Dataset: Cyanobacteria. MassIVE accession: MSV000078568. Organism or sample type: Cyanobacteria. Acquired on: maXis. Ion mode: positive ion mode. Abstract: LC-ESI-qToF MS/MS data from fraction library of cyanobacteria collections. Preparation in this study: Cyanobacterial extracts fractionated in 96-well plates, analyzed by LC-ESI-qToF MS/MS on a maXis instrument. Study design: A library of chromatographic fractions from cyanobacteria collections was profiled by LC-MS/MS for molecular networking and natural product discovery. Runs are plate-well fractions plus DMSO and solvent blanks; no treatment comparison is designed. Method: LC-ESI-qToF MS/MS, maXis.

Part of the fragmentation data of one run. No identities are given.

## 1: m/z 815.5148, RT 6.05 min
Dominant: [815.510]
Minor: [133.067 / 203.068 / 261.080 / 403.210 / 566.222]
Trace: [175.069 / 191.017 / 277.075 / 285.261 / 337.188 / 338.077 / 360.220 / 397.233 / 429.263 / 462.140 / 487.236 / 493.327]

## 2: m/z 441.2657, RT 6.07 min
Dominant: [441.263]
Major: [343.227 / 357.168 / 439.290]
Minor: [165.192 / 171.006 / 174.130 / 175.016 / 208.107 / 219.090 / 256.980 / 331.993 / 359.217 / 363.218 / 382.120 / 406.321 / 422.351 / 430.278]

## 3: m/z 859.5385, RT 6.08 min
Dominant: [859.534]
Trace: [185.092 / 245.173 / 255.059 / 267.151 / 283.024 / 359.224 / 393.221 / 411.226 / 464.810 / 477.224 / 529.074 / 677.198 / 688.134 / 748.346 / 753.412 / 802.874 / 811.378]

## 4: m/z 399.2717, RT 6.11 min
Dominant: [399.272]
Minor: [397.230]
Trace: [98.978 / 145.984 / 159.120 / 159.970 / 195.054 / 205.047 / 219.067 / 243.081 / 255.085 / 287.249 / 301.231 / 303.186 / 356.273 / 357.174 / 384.330 / 397.185]

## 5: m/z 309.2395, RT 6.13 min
Dominant: [309.239]
Trace: [103.039 / 131.043 / 147.114 / 148.055 / 149.022 / 177.129 / 195.035 / 196.093 / 216.090 / 221.125 / 223.097 / 243.214 / 257.140 / 289.181 / 290.214 / 290.876 / 307.097]

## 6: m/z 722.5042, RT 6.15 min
Dominant: [383.219 / 385.234 / 722.503]
Major: [217.084 / 240.954 / 291.228 / 359.213 / 359.237 / 384.224 / 386.229]
Minor: [178.129 / 240.062 / 247.203 / 309.239 / 381.205 / 419.171 / 538.681 / 705.471]

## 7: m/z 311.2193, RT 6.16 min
Dominant: [309.240 / 311.219]
Trace: [99.040 / 121.100 / 153.088 / 176.140 / 198.898 / 209.051 / 231.096 / 235.129 / 245.155 / 245.224 / 246.144 / 257.134 / 271.103 / 276.152 / 309.121 / 309.168]

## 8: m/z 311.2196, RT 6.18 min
Dominant: [309.239 / 311.219]
Trace: [141.115 / 143.068 / 149.021 / 154.072 / 155.146 / 165.126 / 169.161 / 202.080 / 220.995 / 240.136 / 241.105 / 245.152 / 255.174 / 269.247 / 292.232 / 309.180]

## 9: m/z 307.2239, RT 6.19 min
Dominant: [305.246 / 307.224]
Major: [249.185]
Minor: [81.978 / 107.084 / 133.099 / 135.115 / 149.135 / 155.109 / 177.164 / 199.152 / 223.127 / 235.169 / 239.100 / 241.133 / 264.202 / 277.225 / 305.157]

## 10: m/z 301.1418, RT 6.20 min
Dominant: [301.140]
Trace: [123.115 / 131.089 / 133.100 / 143.084 / 159.113 / 161.132 / 167.107 / 169.098 / 175.145 / 179.110 / 191.108 / 233.154 / 237.187 / 245.085 / 265.193 / 267.208 / 285.224]

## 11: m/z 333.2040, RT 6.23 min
Dominant: [333.203]
Minor: [221.114 / 235.130]
Trace: [107.009 / 117.068 / 147.080 / 189.083 / 190.099 / 194.127 / 205.122 / 206.130 / 207.102 / 233.115 / 247.129 / 248.168 / 263.237 / 303.229 / 331.180]

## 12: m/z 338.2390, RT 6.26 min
Dominant: [235.130]
Minor: [236.132 / 338.240]
Trace: [111.117 / 159.088 / 165.049 / 245.077 / 258.280 / 267.135 / 285.220 / 303.210 / 303.233 / 319.224 / 331.160]

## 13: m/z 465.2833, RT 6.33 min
Dominant: [463.302]
Major: [465.283]
Minor: [322.173 / 335.150]
Trace: [114.853 / 135.086 / 156.077 / 166.027 / 193.116 / 214.122 / 218.078 / 223.059 / 263.840 / 311.146 / 336.147 / 369.182 / 377.200 / 463.777]

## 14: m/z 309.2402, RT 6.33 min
Dominant: [309.239]
Minor: [169.121]
Trace: [84.065 / 95.089 / 141.034 / 149.022 / 158.100 / 163.112 / 171.016 / 173.102 / 191.171 / 205.049 / 223.136 / 282.187 / 289.146 / 293.213 / 307.201 / 307.227]

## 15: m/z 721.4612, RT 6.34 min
Dominant: [383.216 / 385.234]
Major: [361.234]
Minor: [173.016 / 219.099 / 259.129 / 337.173 / 362.236 / 365.206 / 367.219 / 381.198 / 384.219]
Trace: [145.018 / 227.109 / 313.171 / 364.199 / 386.239 / 407.213]

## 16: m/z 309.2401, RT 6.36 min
Dominant: [309.239]
Trace: [93.070 / 101.937 / 111.988 / 135.083 / 143.110 / 153.090 / 160.941 / 171.136 / 185.132 / 191.102 / 225.055 / 242.129 / 245.170 / 287.151 / 293.208 / 307.151 / 307.205]

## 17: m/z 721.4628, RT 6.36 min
Dominant: [383.215]
Major: [361.235 / 384.222 / 385.235]
Minor: [173.018 / 179.071 / 219.100 / 259.129 / 296.172 / 315.193 / 337.172 / 338.180 / 353.270 / 365.200 / 367.219 / 381.202 / 382.213 / 386.238]

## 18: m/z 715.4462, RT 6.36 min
Dominant: [353.264 / 359.188]
Major: [173.017 / 319.155 / 377.200 / 383.218 / 384.220]
Minor: [275.127 / 337.171 / 354.267 / 360.189 / 375.180 / 378.206 / 379.219 / 381.197 / 381.261 / 385.233 / 387.237]

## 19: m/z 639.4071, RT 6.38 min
Dominant: [311.252 / 639.409]
Major: [309.236 / 353.264]
Minor: [303.227 / 341.739 / 354.267 / 636.413]
Trace: [147.080 / 227.203 / 252.169 / 312.242 / 312.274 / 315.200 / 331.178 / 365.228 / 477.294 / 595.383]

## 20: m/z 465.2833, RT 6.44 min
Dominant: [465.282]
Major: [210.049 / 463.303]
Minor: [223.057 / 294.145]
Trace: [135.113 / 166.022 / 224.057 / 242.040 / 250.122 / 257.043 / 293.138 / 295.145 / 309.129 / 323.144 / 326.133 / 447.270 / 463.779]

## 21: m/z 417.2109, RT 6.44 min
Dominant: [417.208]
Major: [353.211]
Minor: [207.098 / 337.235]
Trace: [157.098 / 178.174 / 181.085 / 217.124 / 227.071 / 227.179 / 251.170 / 253.160 / 293.142 / 307.225 / 308.232 / 338.241 / 354.222 / 401.166]

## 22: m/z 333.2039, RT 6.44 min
Dominant: [331.222]
Major: [333.200]
Minor: [147.077 / 161.097 / 209.039]
Trace: [109.102 / 141.127 / 151.094 / 164.110 / 167.119 / 190.098 / 205.115 / 207.105 / 221.113 / 243.142 / 247.112 / 289.148 / 290.153]

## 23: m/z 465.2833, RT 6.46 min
Dominant: [465.284]
Minor: [210.050 / 294.145 / 463.301]
Trace: [166.023 / 211.054 / 223.059 / 237.070 / 242.040 / 265.106 / 293.134 / 295.151 / 309.129 / 323.144 / 324.146 / 326.129 / 327.147 / 447.270]

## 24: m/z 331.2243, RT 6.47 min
Dominant: [331.224]
Minor: [119.085 / 184.135 / 214.175 / 256.164 / 329.245]
Trace: [95.099 / 107.012 / 131.093 / 141.073 / 145.117 / 158.940 / 169.096 / 171.118 / 225.216 / 268.213 / 273.230 / 329.175]

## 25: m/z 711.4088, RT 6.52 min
Dominant: [711.405]
Minor: [270.316 / 459.231]
Trace: [183.064 / 207.067 / 211.052 / 235.156 / 244.143 / 297.234 / 311.252 / 380.181 / 417.218 / 433.217 / 465.304 / 504.857 / 611.222 / 655.346 / 694.390]

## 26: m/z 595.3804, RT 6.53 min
Dominant: [311.254]
Major: [595.378]
Minor: [187.111 / 229.121 / 259.167 / 309.240 / 312.258 / 391.172]
Trace: [215.105 / 228.113 / 262.181 / 273.118 / 335.115 / 363.188 / 364.191 / 392.174 / 510.507 / 549.228]

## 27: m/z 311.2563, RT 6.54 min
Dominant: [311.256]
Minor: [309.239]

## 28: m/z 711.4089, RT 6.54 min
Dominant: [711.407]
Minor: [433.221 / 459.236]
Trace: [173.100 / 219.132 / 269.092 / 271.320 / 289.137 / 291.191 / 372.137 / 421.264 / 434.214 / 435.203 / 459.300 / 461.232 / 643.749 / 654.330 / 692.857]

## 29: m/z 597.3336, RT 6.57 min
Dominant: [311.255]
Minor: [309.238 / 312.256 / 595.379]
Trace: [259.168 / 310.243 / 313.251 / 391.175 / 393.184]

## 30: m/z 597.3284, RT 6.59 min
Dominant: [311.255]
Minor: [309.239 / 312.255 / 595.378]
Trace: [597.325]

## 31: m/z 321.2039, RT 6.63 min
Dominant: [321.202]
Minor: [303.232 / 319.219]
Trace: [113.100 / 117.070 / 123.118 / 133.101 / 163.147 / 175.111 / 191.108 / 207.170 / 219.173 / 233.149 / 241.102 / 258.235 / 273.124 / 318.171 / 319.141]

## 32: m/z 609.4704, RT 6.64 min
Dominant: [311.254]
Minor: [312.257 / 321.206]
Trace: [197.111 / 199.156 / 210.902 / 259.167 / 309.240 / 313.261 / 315.168 / 319.191 / 322.214 / 335.105 / 407.164 / 468.323 / 479.253 / 484.294 / 545.809]

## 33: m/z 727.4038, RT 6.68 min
Dominant: [727.399]
Major: [694.405]
Minor: [113.018 / 260.176 / 311.255 / 378.154 / 385.203 / 387.205 / 431.196 / 442.276 / 459.235 / 652.366 / 679.392 / 682.762 / 695.402]
Trace: [162.102 / 382.132 / 434.225]

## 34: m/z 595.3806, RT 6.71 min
Dominant: [311.255]
Minor: [595.384]
Trace: [308.207 / 312.255]

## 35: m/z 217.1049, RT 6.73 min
Dominant: [217.105]
Minor: [164.094 / 215.195]
Trace: [131.109 / 142.029 / 147.116 / 151.945 / 159.150 / 163.071 / 173.107 / 178.105 / 183.061 / 185.059 / 187.095 / 188.129 / 190.866 / 209.082 / 215.129]

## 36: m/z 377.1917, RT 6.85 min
Dominant: [309.205]
Major: [310.209]
Minor: [311.255]
Trace: [111.117 / 184.995 / 195.117 / 196.966 / 231.083 / 237.138 / 249.163 / 254.259 / 260.984 / 276.208 / 310.240 / 311.210 / 315.239 / 329.149 / 375.249]

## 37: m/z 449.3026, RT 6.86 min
Dominant: [306.195]
Major: [306.697 / 325.167 / 413.221]
Minor: [111.116 / 215.057 / 233.068 / 262.169 / 271.172 / 307.205 / 307.223 / 315.201 / 315.701 / 327.212 / 343.178 / 415.271 / 449.302]
Trace: [416.282]

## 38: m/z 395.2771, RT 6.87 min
Dominant: [395.275]
Trace: [105.072 / 109.085 / 109.100 / 111.958 / 122.102 / 155.141 / 159.118 / 195.126 / 277.218 / 299.217 / 309.194 / 311.191 / 320.178 / 370.220 / 378.330 / 380.297 / 393.207]

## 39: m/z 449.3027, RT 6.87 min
Dominant: [306.196]
Major: [111.118 / 215.055 / 306.700 / 307.224]
Minor: [127.007 / 262.167 / 263.192 / 271.170 / 310.203 / 315.198 / 343.178 / 372.171 / 389.169 / 413.216 / 415.272 / 431.233 / 449.304]

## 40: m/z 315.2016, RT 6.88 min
Dominant: [313.262]
Major: [312.257]
Minor: [311.256]
Trace: [95.085 / 145.108 / 158.020 / 179.177 / 199.063 / 235.237 / 249.219 / 253.257 / 254.272 / 264.244 / 275.190 / 281.299 / 297.140 / 297.182 / 313.164]

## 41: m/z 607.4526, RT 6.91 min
Dominant: [311.254]
Minor: [309.202 / 312.257 / 321.238]
Trace: [310.204 / 313.262]

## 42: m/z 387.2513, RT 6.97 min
Dominant: [309.203 / 311.256]
Minor: [219.098 / 310.205 / 312.260 / 387.249]
Trace: [151.036 / 183.183 / 197.212 / 207.101 / 220.104 / 324.242 / 326.173 / 329.239 / 341.207 / 369.243 / 371.235 / 385.240]

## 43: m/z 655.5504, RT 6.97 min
Dominant: [311.255]
Major: [312.258 / 367.281]
Minor: [368.283]
Trace: [355.285 / 359.213 / 653.435]

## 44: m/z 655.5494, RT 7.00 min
Dominant: [311.256 / 367.282]
Major: [312.257]
Minor: [313.257 / 355.280 / 367.225 / 368.285 / 369.273]
Trace: [270.188 / 284.130 / 306.174 / 331.182 / 363.200 / 365.217 / 369.160 / 371.174 / 372.179 / 653.393]

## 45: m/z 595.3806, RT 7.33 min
Dominant: [311.255]
Minor: [312.255 / 595.378]
Trace: [164.924 / 167.022 / 196.104 / 205.084 / 213.023 / 255.177 / 299.148 / 325.272 / 327.318 / 375.084 / 387.101 / 459.305 / 477.259 / 478.256 / 557.556]

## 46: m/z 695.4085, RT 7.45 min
Dominant: [695.414]
Minor: [146.902 / 167.083 / 231.178 / 241.114 / 249.257 / 251.149 / 265.138 / 279.166 / 311.250 / 351.173 / 357.181 / 365.190 / 395.263 / 443.236 / 455.228 / 601.810 / 693.409]

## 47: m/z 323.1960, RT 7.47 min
Dominant: [323.196]
Minor: [321.250]
Trace: [95.087 / 107.080 / 108.090 / 133.099 / 149.108 / 190.053 / 201.184 / 210.160 / 234.229 / 236.198 / 248.237 / 269.090 / 279.227 / 285.279 / 321.177]

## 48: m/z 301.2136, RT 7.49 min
Dominant: [301.212]
Trace: [107.085 / 121.099 / 145.106 / 149.134 / 161.140 / 175.154 / 181.127 / 201.161 / 206.895 / 207.135 / 209.161 / 210.090 / 221.116 / 221.154 / 261.178 / 285.221 / 299.343]

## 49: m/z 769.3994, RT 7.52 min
Dominant: [769.398]
Major: [551.280]
Minor: [223.089 / 241.104 / 268.172 / 301.172 / 304.188 / 323.144 / 341.156 / 351.176 / 352.174 / 441.211 / 451.231 / 452.230 / 541.260 / 651.347 / 767.534]
Trace: [545.380]

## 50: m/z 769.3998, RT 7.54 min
Dominant: [769.395]
Major: [223.094 / 317.177]
Minor: [241.107 / 251.125 / 323.146 / 335.189 / 341.152 / 351.175 / 424.206 / 441.211 / 451.229 / 452.235 / 499.411 / 541.258 / 545.386 / 551.278]
Trace: [342.163]

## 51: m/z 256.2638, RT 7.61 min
Dominant: [256.262]
Trace: [102.089 / 178.119 / 179.036 / 189.089 / 189.170 / 195.119 / 195.942 / 239.144 / 254.246]

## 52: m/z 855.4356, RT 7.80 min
Dominant: [855.429]
Minor: [251.126 / 271.200 / 293.240 / 300.200 / 301.173 / 309.130 / 327.138 / 409.191 / 410.194 / 479.314 / 537.288 / 541.263 / 542.272 / 627.297 / 737.377 / 738.355 / 853.548]

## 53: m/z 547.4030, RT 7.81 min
Dominant: [293.178 / 311.185]
Major: [294.182]
Minor: [119.081 / 179.191 / 195.104 / 244.100 / 312.193 / 313.196 / 329.199 / 344.161 / 459.275 / 529.367 / 547.402]
Trace: [223.204 / 290.228 / 311.251 / 454.247]

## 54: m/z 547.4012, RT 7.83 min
Dominant: [293.177]
Major: [311.185]
Minor: [164.120 / 294.181 / 295.173 / 297.162 / 312.192 / 325.218 / 329.189 / 547.399]
Trace: [165.021 / 199.103 / 202.892 / 236.130 / 253.178 / 321.150 / 345.251 / 485.938]

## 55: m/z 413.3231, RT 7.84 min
Dominant: [413.322]
Minor: [411.295]
Trace: [129.057 / 149.137 / 151.984 / 190.171 / 201.093 / 227.996 / 245.142 / 246.118 / 281.255 / 293.175 / 318.256 / 319.180 / 334.231 / 352.201 / 395.300 / 410.222]

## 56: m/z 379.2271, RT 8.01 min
Dominant: [379.228]
Minor: [297.148 / 299.152]
Trace: [174.078 / 195.124 / 196.126 / 199.111 / 209.099 / 224.047 / 250.223 / 295.152 / 298.161 / 301.214 / 311.190 / 338.172 / 341.125 / 351.174 / 377.327]

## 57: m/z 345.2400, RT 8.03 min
Dominant: [345.237]
Minor: [327.204]
Trace: [121.098 / 175.082 / 179.177 / 209.180 / 212.994 / 221.139 / 263.077 / 276.086 / 278.890 / 287.194 / 288.153 / 304.247 / 328.211 / 343.203 / 343.315]

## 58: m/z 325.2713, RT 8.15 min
Dominant: [325.271]
Trace: [112.967 / 151.107 / 188.921 / 250.169 / 251.032 / 262.716 / 267.271 / 277.085 / 278.170 / 278.218 / 281.180 / 287.197 / 300.158 / 304.141 / 311.181 / 320.198 / 323.255]

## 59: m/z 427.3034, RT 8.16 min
Dominant: [427.301]
Trace: [144.002 / 145.106 / 163.076 / 177.158 / 184.005 / 194.935 / 199.988 / 224.923 / 241.000 / 293.110 / 318.214 / 349.156 / 384.162 / 387.187 / 389.093 / 399.224 / 412.345]

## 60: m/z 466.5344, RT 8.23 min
Dominant: [466.532]
Minor: [463.311 / 464.311]
Trace: [128.075 / 131.093 / 153.091 / 171.136 / 207.121 / 211.084 / 265.959 / 281.109 / 342.678 / 351.843 / 382.179 / 425.330 / 447.275 / 463.772 / 464.283]
